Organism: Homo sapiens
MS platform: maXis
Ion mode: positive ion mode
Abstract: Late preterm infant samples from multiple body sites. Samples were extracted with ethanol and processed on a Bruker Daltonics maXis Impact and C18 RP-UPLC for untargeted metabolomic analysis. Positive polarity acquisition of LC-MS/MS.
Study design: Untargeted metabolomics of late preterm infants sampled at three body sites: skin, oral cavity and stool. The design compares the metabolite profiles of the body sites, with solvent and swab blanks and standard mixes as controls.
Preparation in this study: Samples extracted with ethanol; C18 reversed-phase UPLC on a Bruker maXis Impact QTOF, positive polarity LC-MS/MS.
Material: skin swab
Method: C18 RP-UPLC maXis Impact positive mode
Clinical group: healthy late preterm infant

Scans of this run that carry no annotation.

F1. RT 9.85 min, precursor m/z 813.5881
115.0782  219
117.0939  755
156.0967  272
157.1237  395
175.1339  710
186.1226  466
214.1438  199
244.1657  216
273.1863  204
331.2144  362
337.1088  684
338.1110  214
380.2488  264
389.2518  999
409.2685  244
438.2961  234
445.2787  194
447.2976  762
448.2983  204
505.3390  478
506.3455  226
561.3643  322
563.3823  664
621.4337  579
622.4312  229
679.4595  675
680.4684  415
737.5131  357
795.5507  496

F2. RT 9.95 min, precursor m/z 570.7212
174.0729  59
175.0694  24
203.0960  36
204.0929  17
232.1111  42
247.0500  18
261.1334  24
365.1470  24
389.2486  18
447.2969  18
505.3316  22
539.2761  21
570.7205  999

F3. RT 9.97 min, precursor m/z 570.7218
174.0723  54
175.0757  28
175.1320  17
183.0785  13
203.0955  35
207.0179  13
209.0327  36
232.1142  36
233.1133  28
247.0521  14
249.0618  36
261.1391  14
299.1683  16
305.0925  16
307.1086  21
371.2435  15
380.2525  21
389.2533  20
423.1900  16
447.2964  39
505.3368  28
539.2799  13
563.3834  14
570.7211  999

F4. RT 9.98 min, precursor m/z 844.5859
117.0914  18
157.1035  7
175.1344  14
177.1188  5
186.1266  9
215.1452  8
233.1803  9
244.1683  7
331.2051  5
331.2263  8
337.1072  10
389.2592  15
445.2837  6
447.2955  25
505.3333  13
506.3440  6
563.3798  14
564.3870  7
621.4279  18
622.4105  6
679.4630  21
680.4600  7
737.5120  14
738.4963  7
795.5352  10
796.5571  6
842.5914  5
843.0710  5
844.5865  999

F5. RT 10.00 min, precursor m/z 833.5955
99.0804  226
115.0759  443
117.0924  832
157.1057  481
157.1233  300
175.1345  805
186.1257  690
215.1496  202
233.1768  320
291.2170  169
313.2006  295
331.2124  238
371.2450  242
387.2385  154
389.2538  804
390.2567  160
445.2789  320
447.2959  999
448.2993  285
503.3272  185
505.3344  938
506.3394  163
561.3610  245
563.3807  752
564.3814  209
621.4191  774
622.4250  287
677.4407  147
679.4606  721
680.4698  382
737.5050  584
738.5101  306
795.5491  465
796.5566  246
830.0630  515
830.5671  281

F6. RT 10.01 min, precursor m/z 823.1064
59.0530  90
79.0665  98
87.0451  266
97.0671  69
99.0817  367
101.0608  48
101.0998  69
108.0868  760
115.0769  589
117.0923  999
118.0947  54
137.1078  437
145.1052  50
157.1235  411
158.1306  53
159.1382  77
166.1275  169
173.1189  82
175.1342  812
176.1347  52
195.1489  58
204.1534  47
233.1752  455
234.1803  70
251.1910  77
262.2043  42
271.1897  55
291.2171  121
309.2317  42
349.2568  56
367.2724  161
368.2783  54
425.3155  123
467.3199  56
483.3573  54
541.3903  76

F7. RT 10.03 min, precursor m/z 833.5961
99.0817  190
108.0883  182
115.0784  371
117.0925  792
157.1052  364
157.1190  308
175.1331  608
186.1278  524
215.1457  223
233.1745  297
313.2012  287
331.2119  339
387.2378  202
389.2543  791
390.2568  189
445.2826  249
447.2959  999
448.2964  222
503.3229  249
505.3375  786
506.3414  176
561.3648  245
563.3812  735
619.4072  215
621.4207  701
622.4240  224
677.4462  195
679.4652  651
680.4731  270
737.5054  644
738.5044  235
795.5522  360
796.5557  185
829.5629  225
830.0667  714
830.5671  555

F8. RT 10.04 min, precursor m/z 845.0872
117.0941  11
157.1170  9
175.1338  14
186.1254  13
197.1126  7
215.1459  9
233.1786  9
244.1649  7
331.2132  11
337.1060  6
338.1101  7
389.2522  26
390.2597  7
447.2947  13
487.3118  8
505.3333  19
506.3295  7
563.3837  15
621.4193  21
622.4244  13
679.4662  18
680.4612  8
735.4870  7
737.5115  23
738.5051  10
739.5213  8
795.5515  14
843.0938  7
843.5772  126
845.0883  999

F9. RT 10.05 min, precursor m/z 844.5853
99.0820  9
117.0916  20
157.1055  11
157.1220  10
175.1356  7
186.1248  8
215.1529  8
233.1771  6
244.1700  6
331.2133  11
337.1058  15
389.2535  12
447.2975  12
505.3391  12
506.3477  5
563.3771  23
621.4192  16
622.4253  7
679.4668  15
680.4651  6
737.5054  11
795.5482  18
796.5430  8
842.5839  8
844.5859  999

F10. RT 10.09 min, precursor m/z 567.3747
87.0442  252
117.0918  526
154.0574  237
174.0759  483
175.0722  344
175.1333  424
203.0895  304
204.0943  357
232.1112  464
262.1301  280
282.2823  999
299.3087  357
310.3143  728
327.3361  347
381.2496  246
409.7710  252
438.7853  277
447.3112  310
565.3326  240

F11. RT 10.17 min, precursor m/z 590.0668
99.0825  7
115.0768  10
117.0886  7
174.0736  22
175.0669  16
186.1217  7
203.0908  20
204.0925  12
209.0345  9
232.1132  27
249.0594  11
251.0599  8
261.1380  10
262.1348  8
328.1885  8
351.2267  14
351.7192  8
389.2464  13
390.2662  8
423.1940  8
438.2941  7
447.2967  24
448.2969  11
503.3310  7
505.3474  10
539.2717  13
563.3793  15
590.0683  999

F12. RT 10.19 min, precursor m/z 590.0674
115.0771  8
154.0565  9
155.0828  13
174.0722  25
175.0700  7
203.0939  15
204.0901  11
232.1158  20
233.1103  11
244.1747  8
247.0498  11
249.0657  22
251.0567  7
261.1364  9
290.1570  9
309.1074  7
331.2133  8
365.1469  14
389.2582  12
423.1972  7
447.2944  18
467.3119  7
481.2287  7
505.3359  16
539.2679  12
563.3851  17
590.0677  999

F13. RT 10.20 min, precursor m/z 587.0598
117.0912  243
155.0784  450
174.0737  740
175.0684  421
175.1349  147
183.0746  166
203.0923  558
205.0863  140
232.1200  376
233.1144  190
247.0473  173
249.0621  231
261.1376  164
290.1582  175
331.2129  195
380.2471  195
389.2529  303
409.7629  224
410.2758  185
438.8109  141
447.2950  404
475.9899  152
505.3443  233
506.3372  169
558.0200  999
563.3908  199

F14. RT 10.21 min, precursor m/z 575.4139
79.0659  127
81.0331  108
87.0455  473
99.0820  336
108.0867  999
115.0760  353
117.0916  745
118.0970  97
137.1077  506
157.1235  392
158.1280  85
166.1285  239
175.1339  571
186.1250  140
195.1499  131
233.1738  187
273.1707  75
291.2206  93
313.2013  112
331.2086  127
371.2438  147
387.2395  124
389.2523  570
390.2578  120
429.2842  148
445.2828  160
447.2928  492
448.3000  145
487.3260  119
503.3201  73
505.3368  519
506.3356  103
561.3586  120
563.3768  380
564.3844  185
575.4153  322

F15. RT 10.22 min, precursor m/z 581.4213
115.0767  166
117.0923  403
157.1057  184
175.1329  276
186.1247  193
313.2040  328
331.2091  292
342.2221  169
351.2245  319
371.2419  430
380.2475  431
380.7492  143
389.2537  799
409.2690  639
409.7711  235
429.2898  228
438.2908  567
438.7919  253
445.2742  175
447.2943  999
448.3029  221
467.3097  477
467.8156  185
487.3314  147
496.3330  268
496.8319  162
503.3213  186
505.3399  484
506.3421  142
516.3454  179
525.3530  198
525.8527  201
545.3690  215
554.3802  203
563.3788  213
579.3535  397

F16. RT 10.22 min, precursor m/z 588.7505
117.0937  474
154.0562  251
155.0800  596
157.1235  227
174.0721  729
175.0707  382
203.0958  783
204.0926  427
209.0368  258
232.1153  999
249.0620  267
261.1371  528
262.1378  230
307.1060  242
313.2002  223
328.1778  253
365.1465  319
380.2518  281
389.2577  293
423.1948  307
447.2947  406
558.0189  938
559.0307  277
563.3902  331
583.4027  256
586.0474  535

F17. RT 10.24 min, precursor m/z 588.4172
117.0925  209
155.0810  359
174.0730  549
175.1351  141
203.0928  541
204.0924  199
209.0354  154
232.1138  284
247.0471  184
249.0674  310
251.0587  171
261.1349  279
262.1326  162
290.1561  141
307.1113  213
331.2092  243
351.2289  216
389.2524  303
409.2709  232
423.1833  149
447.2938  518
455.9910  179
481.2360  163
505.3374  343
506.3447  155
558.0186  999
564.3880  143
585.0801  152
586.0527  519

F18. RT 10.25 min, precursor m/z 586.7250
117.0920  285
174.0718  339
175.1350  302
203.0933  383
204.0919  316
232.1160  688
249.0591  184
261.1320  238
262.1361  204
290.1545  235
291.1500  182
351.2259  190
351.7320  195
380.2478  395
380.7472  271
389.2563  372
390.2561  177
409.2666  201
409.7698  232
410.2733  268
438.2892  389
438.7864  210
439.2906  168
447.2963  475
448.2960  233
467.3100  274
467.8099  176
475.9946  179
496.8319  291
505.3325  335
525.3588  237
558.0201  999
563.3810  216
583.3859  174

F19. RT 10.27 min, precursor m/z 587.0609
99.0818  180
117.0924  390
155.0760  119
174.0732  320
175.0713  208
175.1358  235
203.0915  280
204.0901  171
232.1147  329
233.1148  245
247.0502  122
251.0563  131
261.1382  202
262.1305  134
307.1055  143
371.2369  134
380.2488  238
389.2517  175
390.2538  120
409.2685  259
409.7755  189
438.2873  214
447.2975  250
475.9941  180
503.3150  116
505.3287  189
539.2647  126
558.0208  999
559.0173  149
563.3749  192
585.1037  158

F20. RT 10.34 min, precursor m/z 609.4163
115.0763  16
155.0781  20
174.0712  16
175.0636  15
183.0819  16
203.0914  33
232.1120  16
313.2001  15
365.1436  14
445.2841  14
447.2910  32
505.3341  15
525.3497  15
563.3788  16
609.4155  999

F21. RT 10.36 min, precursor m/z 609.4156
81.0325  9
117.0934  21
154.0588  13
155.0784  8
157.1190  14
174.0731  17
175.0708  16
175.1359  15
183.0763  8
203.0938  22
232.1135  11
261.1343  7
307.1062  8
313.1962  11
331.2152  8
380.2449  15
389.2528  13
409.2703  11
438.2785  8
445.2841  11
447.2857  17
487.3278  9
505.3405  25
563.3766  10
564.3863  8
609.4152  999

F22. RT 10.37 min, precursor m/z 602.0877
115.0771  296
117.0921  563
157.1109  181
175.1324  218
233.1760  182
313.2000  320
322.2106  184
331.2126  207
342.2215  187
350.2210  192
351.2253  452
371.2368  277
379.2418  209
380.2486  552
380.7517  190
381.2521  205
387.2358  197
389.2538  696
408.2634  184
409.2700  672
409.7723  259
429.2845  211
438.2893  742
438.7929  304
445.2786  222
447.2971  999
466.3079  194
467.3109  910
467.8122  200
496.3316  423
496.8328  241
503.3229  249
505.3403  486
525.3527  304
554.3774  174
563.3786  314

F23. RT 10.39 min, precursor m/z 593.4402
79.0664  93
87.0452  351
97.0658  87
99.0806  276
108.0860  999
115.0770  422
117.0921  672
137.1080  446
157.1229  557
166.1294  227
175.1345  511
176.1363  90
186.1249  151
233.1761  364
291.2187  104
313.2011  212
329.1981  100
331.2114  174
353.2328  102
371.2448  137
387.2375  111
389.2544  590
390.2548  155
429.2876  160
445.2863  135
447.2960  635
448.3018  161
503.3181  99
505.3343  475
506.3437  151
545.3640  127
563.3784  280
564.3836  167
590.0657  265
590.4033  519
590.7386  113

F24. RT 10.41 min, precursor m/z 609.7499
99.0837  7
115.0766  8
117.0898  6
155.0766  10
174.0728  15
183.0766  9
204.0956  8
232.1152  14
233.1132  9
249.0627  12
261.1385  6
262.1338  7
263.1263  7
307.1018  6
313.1966  7
380.2550  8
389.2558  9
409.2697  8
409.7726  8
438.2889  9
447.2972  14
466.3029  7
467.3099  11
496.3353  11
503.3270  8
505.3402  22
563.3768  15
609.7502  999

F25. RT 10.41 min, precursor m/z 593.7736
81.0329  130
87.0462  410
99.0813  304
108.0866  999
115.0775  374
117.0924  869
137.1070  522
157.1222  497
166.1291  249
175.1344  661
176.1383  73
186.1259  171
195.1511  116
197.1138  73
215.1428  74
215.1673  77
233.1767  260
255.1566  88
313.1993  235
331.2140  262
371.2422  192
387.2356  185
389.2547  438
390.2553  161
429.2849  118
445.2839  91
447.2940  769
448.2957  150
503.3263  114
505.3376  438
506.3375  105
561.3623  151
563.3796  456
564.3808  136
590.4009  143
590.7323  87

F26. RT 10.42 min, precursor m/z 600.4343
117.0924  573
175.1342  404
186.1236  224
233.1781  271
313.1988  359
322.2054  175
331.2115  197
342.2202  199
351.2276  283
371.2426  363
380.2472  826
380.7466  261
387.2386  172
389.2510  816
390.2550  170
400.2642  180
408.2646  199
409.2688  737
409.7690  428
429.2821  187
438.2883  784
438.7924  379
445.2794  237
447.2968  999
448.2966  288
467.3100  752
467.8107  300
496.3320  441
496.8340  258
503.3245  256
505.3362  495
506.3405  186
525.3558  232
545.3716  183
554.3768  217
563.3801  401

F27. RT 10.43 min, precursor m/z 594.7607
59.0536  167
79.0670  141
81.0337  145
87.0449  561
99.0815  441
108.0870  962
115.0752  568
117.0924  999
118.0967  105
137.1076  611
157.1233  727
166.1290  609
175.1337  691
176.1337  106
186.1232  107
195.1491  210
215.1472  148
224.1717  99
233.1754  362
291.2190  199
313.2017  128
331.2113  269
371.2405  109
389.2523  540
390.2565  147
429.2851  236
445.2817  176
447.2983  725
448.3019  161
487.3310  137
503.3266  173
505.3385  725
506.3461  156
545.3717  113
563.3810  684
564.3844  153

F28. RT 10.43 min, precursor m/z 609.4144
115.0762  7
117.0932  16
155.0811  13
157.1219  7
174.0713  20
175.0735  7
175.1345  8
203.0923  22
204.0941  10
232.1139  18
233.1753  6
249.0663  13
261.1340  9
313.2046  11
331.2100  6
389.2536  14
409.2691  7
409.7696  7
438.2933  10
447.2952  29
467.3123  10
481.2305  8
496.3306  7
505.3382  23
539.2787  6
563.3871  24
597.3089  7
609.4156  999

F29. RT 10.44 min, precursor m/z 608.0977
117.0912  613
155.0797  600
157.1206  272
174.0718  973
175.0721  639
203.0953  999
204.0930  382
232.1142  973
233.1172  300
251.0594  278
261.1328  520
313.2011  479
342.2223  248
351.2297  356
365.1513  291
371.2454  337
380.2410  406
389.2533  840
409.2700  358
438.2878  490
438.7949  406
447.2960  654
467.3117  515
505.3361  542
563.3762  548
564.3895  265

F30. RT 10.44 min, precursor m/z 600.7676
117.0916  572
157.1026  255
175.1340  261
186.1244  236
233.1741  266
313.2012  299
322.2054  185
331.2115  300
342.2220  222
351.2271  437
371.2412  456
380.2488  792
380.7513  220
389.2509  768
390.2564  257
400.2689  280
409.2690  999
409.7730  470
429.2854  196
438.2898  821
438.7919  482
447.2963  851
448.2978  303
466.2943  171
467.3105  728
467.8118  356
487.3254  250
496.3353  351
496.8337  186
503.3249  185
505.3354  542
525.3560  411
525.8568  182
545.3735  177
554.3743  178
563.3826  505

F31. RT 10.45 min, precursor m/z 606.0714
117.0926  671
155.0799  403
174.0723  722
175.0718  400
175.1333  331
186.1243  314
203.0941  559
204.0910  374
232.1153  561
261.1364  456
290.1577  274
331.2047  257
351.2263  537
371.2408  304
380.2494  691
380.7466  238
389.2508  699
409.2677  787
409.7738  610
410.2749  345
429.2819  226
438.2906  481
438.7909  385
439.2977  241
447.2943  999
467.3091  580
468.3207  246
496.3312  419
496.8366  293
505.3379  449
525.3579  296
563.3840  291
603.4093  235

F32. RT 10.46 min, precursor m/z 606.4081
117.0948  378
155.0780  461
157.1225  360
174.0724  739
175.0708  559
175.1352  388
203.0935  841
204.0939  338
232.1139  999
233.1099  390
249.0651  749
261.1359  571
313.2016  473
380.2424  416
380.7500  506
389.2535  736
409.2681  431
423.1920  614
438.2910  781
438.7907  719
439.2955  446
447.2938  999
467.8131  526
496.3314  483
496.8356  416
497.3379  336
505.3391  999
506.3398  366
525.8600  376
539.2764  471
563.3742  851
603.4110  438

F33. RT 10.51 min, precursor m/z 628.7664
117.0917  38
157.1240  30
174.0751  31
175.1380  42
286.8831  42
409.2743  30
496.3360  38
496.8405  30
628.7617  999

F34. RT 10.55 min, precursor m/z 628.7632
115.0785  20
117.0907  14
174.0694  17
175.1367  16
232.1180  18
286.8850  15
288.8796  13
380.2435  16
389.2528  43
409.2643  18
447.2893  27
467.3128  15
496.3260  16
505.3335  19
619.4108  17
621.4121  13
626.0478  14
628.7618  999

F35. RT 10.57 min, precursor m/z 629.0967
87.0470  11
115.0774  15
117.0911  14
174.0721  18
186.1287  14
203.0962  12
204.0931  14
232.1115  13
233.1142  13
233.1806  15
249.0649  10
286.8880  11
307.1051  14
313.2026  10
331.2075  11
380.2451  14
389.2505  19
390.2558  10
409.2757  16
409.7708  13
438.2957  17
447.2871  23
448.2986  10
467.3091  24
503.3211  10
505.3430  19
525.3556  20
554.8774  13
563.3734  24
621.4219  12
629.0972  999

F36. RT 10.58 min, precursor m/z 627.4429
99.0819  32
117.0915  36
155.0764  42
174.0721  53
175.0664  30
175.1340  69
186.1267  50
232.1133  96
261.1362  39
342.2245  32
351.2256  30
380.2491  37
387.2287  31
389.2530  66
409.2686  44
438.2909  46
447.2944  84
448.2965  28
467.3141  81
467.8095  40
477.9999  48
478.9898  40
480.0027  39
496.3317  69
503.3334  28
505.3391  64
525.3523  32
542.0107  73
560.0249  52
563.3801  59
564.3957  29
621.4207  78
623.0248  38
624.0370  999
624.3813  37
625.0377  150

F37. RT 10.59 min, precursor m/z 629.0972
115.0777  7
117.0933  21
155.0781  11
174.0720  10
175.0692  9
175.1337  11
203.0948  14
233.1125  21
247.0433  9
249.0661  8
262.1324  8
331.2124  9
371.2407  9
380.2500  12
387.2393  9
389.2543  23
409.2714  21
438.2907  18
447.2968  17
467.3112  11
496.3340  11
496.8335  9
505.3406  25
525.3541  12
525.8538  7
563.3722  24
621.4207  25
629.0971  999

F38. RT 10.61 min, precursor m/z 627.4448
115.0779  65
117.0913  58
155.0794  101
174.0731  87
175.0681  40
175.1339  44
203.0940  167
204.0932  38
232.1162  110
233.1144  41
233.1722  40
290.1565  54
313.2008  40
331.2129  40
365.1474  40
371.2458  50
380.2509  51
389.2554  68
409.2685  118
438.2900  82
447.2935  138
448.2961  38
467.3072  94
496.3337  79
505.3399  93
542.0120  75
560.0306  53
563.3821  107
564.3799  51
621.4266  158
622.4290  41
624.0382  999
625.0379  188

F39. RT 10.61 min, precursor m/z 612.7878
81.0330  97
87.0450  300
99.0820  277
108.0866  999
115.0763  378
117.0914  543
137.1068  317
157.1231  394
166.1267  252
175.1334  522
186.1242  177
195.1465  142
233.1776  233
234.1836  78
255.1588  96
291.2195  82
313.2018  104
331.2094  122
371.2387  87
387.2418  141
389.2559  442
390.2585  80
445.2798  103
447.2981  471
448.2976  187
487.3276  82
503.3314  100
505.3409  354
506.3401  98
561.3632  137
563.3769  442
603.4095  78
609.4130  381
609.7462  713
610.0821  336
610.4169  203

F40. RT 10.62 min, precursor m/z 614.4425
59.0533  100
79.0666  232
87.0452  441
99.0817  313
108.0869  999
115.0763  487
117.0920  783
137.1080  426
157.1234  486
166.1296  400
173.1194  134
175.1343  828
186.1242  95
195.1517  135
215.1669  102
233.1775  380
255.1544  94
273.1678  90
291.2145  132
313.2003  211
331.2064  110
371.2433  148
387.2375  169
389.2528  470
390.2626  102
429.2817  120
447.2945  597
448.2932  136
487.3294  118
503.3244  90
505.3352  556
506.3444  103
561.3582  116
563.3777  481
564.3833  156
603.4050  93
